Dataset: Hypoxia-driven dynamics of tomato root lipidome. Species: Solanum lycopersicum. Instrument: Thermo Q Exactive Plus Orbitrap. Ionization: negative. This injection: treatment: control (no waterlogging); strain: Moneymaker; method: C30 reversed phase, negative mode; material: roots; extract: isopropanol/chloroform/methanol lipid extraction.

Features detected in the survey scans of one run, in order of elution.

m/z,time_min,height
257.909,6.23,3.0e5
116.924,6.23,1.2e5
552.331,6.23,1.0e5
314.861,6.25,6.0e4
113.023,6.32,1.4e5
115.959,6.35,1.7e5
419.875,6.35,1.1e5
144.979,6.35,1.0e5
115.039,6.35,9.6e4
432.333,6.35,8.0e4
471.333,6.35,5.9e4
213.918,6.38,1.7e5
371.886,6.43,1.5e5
415.882,6.43,1.4e5
112.998,6.43,5.4e4
100.925,6.46,5.6e5
293.870,6.46,2.6e5
115.916,6.46,1.3e5
319.817,6.46,1.2e5
228.906,6.46,1.2e5
116.924,6.46,1.2e5
443.823,6.46,9.5e4
234.820,6.46,7.5e4
150.889,6.46,6.6e4
181.889,6.46,5.3e4
335.912,6.48,1.4e5
144.917,6.48,1.3e5
179.892,6.48,8.8e4
445.821,6.48,7.1e4
277.875,6.48,6.9e4
299.259,6.48,6.6e4
329.846,6.48,5.4e4
115.915,6.51,2.0e5
144.980,6.51,8.7e4
116.969,6.51,8.0e4
211.079,6.54,2.3e5
135.901,6.54,5.9e4
300.777,6.56,5.6e4
112.946,6.59,7.8e4
115.915,6.62,1.8e5
158.911,6.62,1.3e5
159.039,6.67,1.4e5
193.932,6.67,6.7e4
501.314,6.70,9.9e4
353.164,6.70,5.7e4
144.866,6.72,1.0e5
115.879,6.75,1.7e5
112.945,6.75,1.3e5
158.909,6.75,1.3e5
643.179,6.75,6.6e4
112.990,6.75,6.5e4
157.983,6.75,5.7e4
158.969,6.77,1.4e5
597.189,6.77,5.6e4
485.349,6.80,1.7e5
248.960,6.80,1.0e5
243.052,6.80,8.2e4
437.206,6.80,6.7e4
339.233,6.83,3.8e5
514.133,6.83,2.7e5
158.968,6.83,1.7e5
158.981,6.83,1.6e5
255.233,6.83,1.5e5
158.911,6.83,1.3e5
301.239,6.83,1.2e5
159.041,6.83,1.2e5
113.024,6.83,1.1e5
398.162,6.83,9.6e4
144.959,6.83,9.6e4
383.259,6.83,9.0e4
158.983,6.83,7.6e4
384.161,6.83,5.7e4
371.153,6.83,5.5e4
468.143,6.83,5.4e4
113.023,6.85,1.9e5
112.980,6.85,1.1e5
100.925,6.88,5.3e5
134.921,6.88,2.9e5
115.879,6.93,1.8e5
112.946,7.03,1.3e5
115.915,7.08,2.0e5
144.917,7.08,1.3e5
260.905,7.08,6.4e4
201.940,7.08,5.7e4
100.925,7.11,6.4e5
426.172,7.11,4.2e5
381.174,7.11,3.4e5
540.149,7.11,1.1e5
116.931,7.11,9.2e4
596.394,7.11,8.7e4
281.249,7.11,8.2e4
115.878,7.14,1.6e5
115.961,7.14,1.2e5
112.998,7.14,5.6e4
144.867,7.16,9.3e4
113.024,7.16,7.3e4
573.380,7.16,5.8e4
371.886,7.19,1.1e5
257.909,7.22,2.9e5
499.364,7.27,4.3e5
